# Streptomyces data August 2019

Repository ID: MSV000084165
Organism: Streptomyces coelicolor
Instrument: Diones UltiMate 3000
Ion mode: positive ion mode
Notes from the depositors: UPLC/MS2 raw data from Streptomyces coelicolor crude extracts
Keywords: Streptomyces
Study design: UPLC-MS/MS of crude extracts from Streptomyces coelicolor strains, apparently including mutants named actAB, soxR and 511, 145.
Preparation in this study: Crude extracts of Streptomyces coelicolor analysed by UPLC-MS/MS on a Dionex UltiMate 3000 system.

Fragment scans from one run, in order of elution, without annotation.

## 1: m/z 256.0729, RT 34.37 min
+++ (>50%): 256.072	228.077 | ++ (10-50%): 229.061 | + (<10%): 250.939	232.929	238.060	222.943	154.135	80.937

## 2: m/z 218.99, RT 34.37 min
+++ (>50%): 172.952	190.963 | ++ (10-50%): 154.942 | + (<10%): 195.968	136.931	67.968	64.003	52.005

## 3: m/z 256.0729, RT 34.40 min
+++ (>50%): 256.072	228.077 | ++ (10-50%): 229.061 | + (<10%): 250.938	204.932	238.061	206.988	201.197	149.917	111.873

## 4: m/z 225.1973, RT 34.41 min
+++ (>50%): 225.196 | ++ (10-50%): 100.113	57.071	71.087 | + (<10%): 85.102	183.928	50.009

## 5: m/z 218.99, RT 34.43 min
+++ (>50%): 172.952	190.963 | ++ (10-50%): 154.942 | + (<10%): 136.931	106.053	99.896	63.910

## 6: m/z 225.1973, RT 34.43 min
+++ (>50%): 225.196 | ++ (10-50%): 100.113	57.071	71.087 | + (<10%): 143.119

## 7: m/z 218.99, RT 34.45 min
+++ (>50%): 172.952	190.963 | ++ (10-50%): 154.942 | + (<10%): 109.029	203.877	99.939	96.952

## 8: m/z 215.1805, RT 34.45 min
+++ (>50%): 215.180 | ++ (10-50%): 173.133	131.086 | + (<10%): 159.116	133.102	125.968	148.051

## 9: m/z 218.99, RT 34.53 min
+++ (>50%): 172.952	190.963 | ++ (10-50%): 154.942 | + (<10%): 195.968	102.912	110.982	115.020

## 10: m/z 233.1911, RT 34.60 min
+++ (>50%): 233.190 | ++ (10-50%): 95.086	215.180	67.055	133.101	109.102	81.071	121.102	135.117	93.071

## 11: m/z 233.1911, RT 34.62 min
+++ (>50%): 233.190 | ++ (10-50%): 95.086	81.071	135.117	109.102	215.180	121.102	67.055	147.117	133.102

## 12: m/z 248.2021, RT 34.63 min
+++ (>50%): 248.201 | ++ (10-50%): 110.060	164.107 | + (<10%): 150.091	178.123	220.205

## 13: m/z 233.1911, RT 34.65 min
+++ (>50%): 233.190 | ++ (10-50%): 215.180	67.055	121.102	95.086	81.071	135.117	107.086	93.071	133.101

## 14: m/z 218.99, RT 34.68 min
+++ (>50%): 172.952	190.963 | ++ (10-50%): 154.942 | + (<10%): 120.895	120.887	209.871	198.816	136.930	99.913	123.923

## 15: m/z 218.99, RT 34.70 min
+++ (>50%): 172.952	190.963 | ++ (10-50%): 154.942 | + (<10%): 213.980	195.967	97.028	61.918	103.976	126.857	100.135

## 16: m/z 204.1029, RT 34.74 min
+++ (>50%): 204.102 | ++ (10-50%): 69.034 | + (<10%): 139.983	122.061	186.077	136.076	165.145	158.082	154.853	86.061

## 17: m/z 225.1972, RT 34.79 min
+++ (>50%): 225.196 | ++ (10-50%): 100.113	57.071	71.087 | + (<10%): 85.102	143.119	91.860

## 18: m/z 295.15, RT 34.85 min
+++ (>50%): 120.081 | ++ (10-50%): 267.150	222.128 | + (<10%): 115.928	136.074	94.988	116.110	114.018

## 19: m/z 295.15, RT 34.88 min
+++ (>50%): 120.081 | ++ (10-50%): 222.128 | + (<10%): 267.149	58.076	191.056	115.096	71.987

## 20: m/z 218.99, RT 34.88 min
+++ (>50%): 172.953	190.963 | ++ (10-50%): 154.942 | + (<10%): 136.931	150.928	120.098	73.982

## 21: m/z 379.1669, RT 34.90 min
+++ (>50%): 379.164 | ++ (10-50%): 206.118	335.176	174.055 | + (<10%): 330.005	174.091	177.856	133.080	148.076	126.945

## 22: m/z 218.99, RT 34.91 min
+++ (>50%): 172.952	190.963 | ++ (10-50%): 154.942 | + (<10%): 195.969	163.112	111.925	65.983	52.904	66.040

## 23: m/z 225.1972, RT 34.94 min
+++ (>50%): 225.196 | ++ (10-50%): 100.113	57.071	71.086 | + (<10%): 66.075

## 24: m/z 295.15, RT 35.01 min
+++ (>50%): 120.081 | ++ (10-50%): 222.127 | + (<10%): 267.149	170.047	68.030

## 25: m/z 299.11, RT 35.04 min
+++ (>50%): 130.050 | ++ (10-50%): 170.063	84.045	136.076 | + (<10%): 86.002	210.033	281.323	99.906

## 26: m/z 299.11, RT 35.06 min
+++ (>50%): 130.050 | ++ (10-50%): 170.063	136.076	84.045 | + (<10%): 88.040	234.939	71.889

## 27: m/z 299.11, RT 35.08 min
+++ (>50%): 130.050	170.063 | ++ (10-50%): 136.075 | + (<10%): 84.045	116.109	202.825	90.923	136.067	240.015	67.881

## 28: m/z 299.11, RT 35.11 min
+++ (>50%): 130.050	170.064 | ++ (10-50%): 136.076	84.045 | + (<10%): 88.040	119.832	82.876

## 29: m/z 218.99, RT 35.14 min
+++ (>50%): 172.953	190.963 | ++ (10-50%): 154.942 | + (<10%): 136.931	177.953	56.073

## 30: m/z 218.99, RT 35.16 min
+++ (>50%): 172.952	190.963 | ++ (10-50%): 154.942 | + (<10%): 195.969	148.828

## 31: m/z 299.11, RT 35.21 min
+++ (>50%): 130.050	170.064 | ++ (10-50%): 136.076	84.045 | + (<10%): 192.826	81.044	56.973	88.040	62.045

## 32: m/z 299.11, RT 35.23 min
+++ (>50%): 130.050	170.064 | ++ (10-50%): 136.076	84.045 | + (<10%): 94.903	56.067	121.104	60.964

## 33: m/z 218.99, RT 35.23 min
+++ (>50%): 172.953	190.963 | ++ (10-50%): 154.942 | + (<10%): 80.880	91.086	83.020

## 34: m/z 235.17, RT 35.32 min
+++ (>50%): 235.169 | ++ (10-50%): 211.941	193.930	179.107	188.925 | + (<10%): 165.042	115.948	100.922	52.969

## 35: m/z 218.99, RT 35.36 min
+++ (>50%): 172.952	190.963 | ++ (10-50%): 154.942 | + (<10%): 208.940	65.982

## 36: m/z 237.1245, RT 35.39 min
+++ (>50%): 191.118	123.056 | ++ (10-50%): 172.953	213.923	190.963 | + (<10%): 69.071	124.039	213.942	173.107	237.124

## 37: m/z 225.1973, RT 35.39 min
+++ (>50%): 225.196 | ++ (10-50%): 100.113	71.086	57.071 | + (<10%): 75.939

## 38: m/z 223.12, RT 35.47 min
+++ (>50%): 183.104 | ++ (10-50%): 196.112	223.122 | + (<10%): 199.996	168.081	149.023	72.899	53.991

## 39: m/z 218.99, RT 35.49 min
+++ (>50%): 172.952	190.963 | ++ (10-50%): 154.942 | + (<10%): 195.969	133.856	162.181

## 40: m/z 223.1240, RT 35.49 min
+++ (>50%): 183.104	196.112 | ++ (10-50%): 223.124	149.024 | + (<10%): 168.081	193.120	199.996	129.937	64.091

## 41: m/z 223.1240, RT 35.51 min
+++ (>50%): 183.104 | ++ (10-50%): 196.112	223.124 | + (<10%): 149.024	168.081	199.997	176.981	171.915	182.044	70.051

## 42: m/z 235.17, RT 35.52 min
+++ (>50%): 235.169 | ++ (10-50%): 211.941	193.930 | + (<10%): 188.925	179.107	150.047	63.962

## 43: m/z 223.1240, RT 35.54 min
+++ (>50%): 183.104	196.112 | ++ (10-50%): 223.123	168.081 | + (<10%): 199.997	149.023	205.081	78.042	67.942	65.020

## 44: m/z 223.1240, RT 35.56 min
+++ (>50%): 183.104	196.112 | ++ (10-50%): 223.123 | + (<10%): 168.081	149.024	133.147	160.863	152.876	101.130

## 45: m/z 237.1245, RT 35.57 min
+++ (>50%): 191.118	123.056 | ++ (10-50%): 172.953	213.923	190.964	213.942 | + (<10%): 195.968	169.933	154.942	213.978

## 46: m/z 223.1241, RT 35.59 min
+++ (>50%): 183.104	196.112 | ++ (10-50%): 223.123 | + (<10%): 168.081	182.097	207.035	149.024

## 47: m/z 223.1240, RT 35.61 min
+++ (>50%): 183.104	196.112 | ++ (10-50%): 223.123	168.081 | + (<10%): 149.024	182.098	208.099

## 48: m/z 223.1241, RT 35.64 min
+++ (>50%): 183.104	196.112 | ++ (10-50%): 223.123 | + (<10%): 168.081	182.097

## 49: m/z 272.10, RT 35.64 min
+++ (>50%): 191.130 | ++ (10-50%): 57.071	190.123 | + (<10%): 137.084	103.076	248.902	225.281	57.073	67.931

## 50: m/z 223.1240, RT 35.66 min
+++ (>50%): 183.104	196.112 | ++ (10-50%): 223.123 | + (<10%): 168.081	182.097	199.997

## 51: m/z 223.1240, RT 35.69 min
+++ (>50%): 183.104	196.112 | ++ (10-50%): 223.123 | + (<10%): 168.081	182.097	208.100

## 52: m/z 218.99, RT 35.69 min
+++ (>50%): 172.952	190.963 | ++ (10-50%): 154.942 | + (<10%): 195.967	216.231	69.076

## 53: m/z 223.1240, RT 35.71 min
+++ (>50%): 183.104	196.112 | ++ (10-50%): 223.123 | + (<10%): 168.081	149.024	182.097	169.076

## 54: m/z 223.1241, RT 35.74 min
+++ (>50%): 183.104	196.112 | ++ (10-50%): 223.123 | + (<10%): 168.081	169.076	149.024	208.101

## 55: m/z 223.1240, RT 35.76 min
+++ (>50%): 183.104	196.112 | ++ (10-50%): 223.123 | + (<10%): 168.081	149.024	169.076	182.098

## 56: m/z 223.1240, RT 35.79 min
+++ (>50%): 183.104 | ++ (10-50%): 196.112	223.123 | + (<10%): 168.081	149.024	199.997	182.097	186.780

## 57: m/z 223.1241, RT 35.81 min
+++ (>50%): 183.104	196.112 | ++ (10-50%): 223.123 | + (<10%): 149.024	168.080	176.981	199.996	68.068

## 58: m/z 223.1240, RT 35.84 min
+++ (>50%): 183.105	196.112 | ++ (10-50%): 223.124 | + (<10%): 168.081	149.024	199.997	157.202	105.894	62.086	67.019

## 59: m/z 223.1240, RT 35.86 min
+++ (>50%): 183.104	196.112 | ++ (10-50%): 223.124	149.024 | + (<10%): 168.082	176.981	163.151

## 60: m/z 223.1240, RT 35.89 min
+++ (>50%): 183.105	196.112 | ++ (10-50%): 149.024	223.124	176.981	199.996 | + (<10%): 65.051	192.128	65.943

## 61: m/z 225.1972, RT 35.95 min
+++ (>50%): 225.196 | ++ (10-50%): 57.071	100.113 | + (<10%): 71.087	85.102	143.119	76.980

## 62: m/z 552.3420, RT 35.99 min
+++ (>50%): 326.207	229.155	70.066 | ++ (10-50%): 86.097

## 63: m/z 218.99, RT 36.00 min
+++ (>50%): 172.952	190.963 | ++ (10-50%): 154.942 | + (<10%): 136.932	198.788	169.877	80.910	173.937

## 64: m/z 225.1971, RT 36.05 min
+++ (>50%): 225.196 | ++ (10-50%): 100.113	57.071 | + (<10%): 71.087	136.854

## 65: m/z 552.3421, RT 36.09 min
+++ (>50%): 326.207	229.154	70.066 | ++ (10-50%): 86.097

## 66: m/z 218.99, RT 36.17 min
+++ (>50%): 172.953	190.963 | ++ (10-50%): 154.942 | + (<10%): 195.969	212.963	207.252	184.838

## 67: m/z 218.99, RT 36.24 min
+++ (>50%): 172.953	190.963 | ++ (10-50%): 154.941 | + (<10%): 136.931	195.969	121.947	126.938	60.083

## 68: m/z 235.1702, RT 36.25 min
+++ (>50%): 235.169	211.942 | ++ (10-50%): 193.931 | + (<10%): 179.107	188.925	118.997	54.995	92.907

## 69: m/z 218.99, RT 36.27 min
+++ (>50%): 172.952	190.963 | ++ (10-50%): 154.942 | + (<10%): 199.225	167.111	195.936	183.904	104.126

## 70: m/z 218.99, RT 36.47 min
+++ (>50%): 172.952	190.963 | ++ (10-50%): 154.941 | + (<10%): 184.017	195.968	136.931	154.932	59.941

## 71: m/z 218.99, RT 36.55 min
+++ (>50%): 172.952	190.963 | ++ (10-50%): 154.942	175.013	184.018 | + (<10%): 144.045	211.161	105.024

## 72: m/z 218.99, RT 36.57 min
+++ (>50%): 172.952	190.963 | ++ (10-50%): 154.941	184.017 | + (<10%): 136.931	175.012	144.043	92.931

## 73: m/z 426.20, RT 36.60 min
+++ (>50%): 188.071 | ++ (10-50%): 130.066	408.266	380.271	409.248	175.087	239.139	251.139	380.198 | + (<10%): 146.061

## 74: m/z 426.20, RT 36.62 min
+++ (>50%): 188.071 | ++ (10-50%): 130.065	251.140	409.250	239.139	175.087	380.274	408.267	295.131 | + (<10%): 146.060

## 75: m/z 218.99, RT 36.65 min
+++ (>50%): 172.953	190.963 | ++ (10-50%): 154.942 | + (<10%): 64.945	73.106	72.059

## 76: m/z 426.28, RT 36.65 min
+++ (>50%): 188.071	130.065 | ++ (10-50%): 239.140	380.270	251.140	409.248	408.264 | + (<10%): 146.060	380.196	175.086

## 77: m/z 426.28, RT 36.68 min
+++ (>50%): 188.071 | ++ (10-50%): 130.065	146.061	408.264	251.139 | + (<10%): 239.139	380.269	380.193	409.249	175.087

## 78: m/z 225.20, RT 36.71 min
+++ (>50%): 57.071	100.113	71.087 | ++ (10-50%): 85.102

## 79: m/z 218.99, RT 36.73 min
+++ (>50%): 172.952	190.963 | ++ (10-50%): 154.942 | + (<10%): 159.159	76.047	191.932	200.212

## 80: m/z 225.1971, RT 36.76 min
+++ (>50%): 225.196 | ++ (10-50%): 57.071	100.113	71.086 | + (<10%): 101.951

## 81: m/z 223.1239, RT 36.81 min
+++ (>50%): 196.112	183.105 | ++ (10-50%): 223.122	168.081	199.998 | + (<10%): 149.024	158.966	117.993

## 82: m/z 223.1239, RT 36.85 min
+++ (>50%): 183.104	196.112 | ++ (10-50%): 223.123	168.080	149.024 | + (<10%): 199.998	73.029	192.015	50.988

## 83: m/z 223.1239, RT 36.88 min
+++ (>50%): 196.112	183.104 | ++ (10-50%): 223.123	168.081	149.024 | + (<10%): 62.921	91.915

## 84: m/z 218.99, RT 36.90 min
+++ (>50%): 172.952	190.963 | ++ (10-50%): 154.942 | + (<10%): 195.970	145.138	136.932

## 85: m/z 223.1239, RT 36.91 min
+++ (>50%): 196.112	183.104 | ++ (10-50%): 223.123	168.081	199.997	149.024 | + (<10%): 176.944	117.918

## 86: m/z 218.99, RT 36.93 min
+++ (>50%): 172.953	190.963 | ++ (10-50%): 154.942 | + (<10%): 195.969	174.194	180.929	135.026	69.061	50.076

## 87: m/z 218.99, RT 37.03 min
+++ (>50%): 172.952	190.963 | ++ (10-50%): 154.942 | + (<10%): 159.185	125.106

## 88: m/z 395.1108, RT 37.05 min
+++ (>50%): 196.025 | ++ (10-50%): 69.034	250.035	266.066	234.095 | + (<10%): 233.088	264.052	165.062	267.061	162.022

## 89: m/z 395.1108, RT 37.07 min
+++ (>50%): 196.025 | ++ (10-50%): 69.034	250.036 | + (<10%): 233.088	234.096	267.062	131.134	60.079	160.853	195.936

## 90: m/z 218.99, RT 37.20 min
+++ (>50%): 172.952	190.963 | ++ (10-50%): 154.942 | + (<10%): 195.968	130.169	136.931	54.001	67.099	56.936

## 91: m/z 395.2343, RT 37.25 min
+++ (>50%): 395.234 | ++ (10-50%): 349.227	351.244 | + (<10%): 62.088

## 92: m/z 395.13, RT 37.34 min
+++ (>50%): 351.243	349.226 | ++ (10-50%): 150.038	176.053	334.214	69.034 | + (<10%): 377.224	151.956	204.048	96.918

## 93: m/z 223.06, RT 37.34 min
+++ (>50%): 149.024 | ++ (10-50%): 199.997	177.054	207.783	173.969

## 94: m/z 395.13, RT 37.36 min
+++ (>50%): 351.242	349.228 | ++ (10-50%): 150.038	334.216	69.035	176.053 | + (<10%): 221.074	390.961

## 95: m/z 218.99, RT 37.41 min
+++ (>50%): 172.952	190.963 | ++ (10-50%): 154.942 | + (<10%): 58.911	52.076

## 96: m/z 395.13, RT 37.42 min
+++ (>50%): 351.244	349.227 | ++ (10-50%): 334.216	150.037 | + (<10%): 176.054	367.236	284.201	200.966	202.051	69.034

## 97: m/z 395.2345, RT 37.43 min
+++ (>50%): 395.233 | ++ (10-50%): 351.243	349.228 | + (<10%): 334.218	377.221	150.037	284.202	69.034	323.250	306.219

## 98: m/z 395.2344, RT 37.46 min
+++ (>50%): 395.233 | ++ (10-50%): 351.242	349.227 | + (<10%): 334.217	377.224	69.034	306.222	351.898	299.309	286.791

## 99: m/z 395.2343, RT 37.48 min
+++ (>50%): 395.233 | ++ (10-50%): 351.243	349.227 | + (<10%): 334.216	377.224	90.947	367.243	166.010

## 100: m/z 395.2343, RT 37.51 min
+++ (>50%): 395.233 | ++ (10-50%): 351.243	349.229 | + (<10%): 334.217	377.221	284.202	244.189
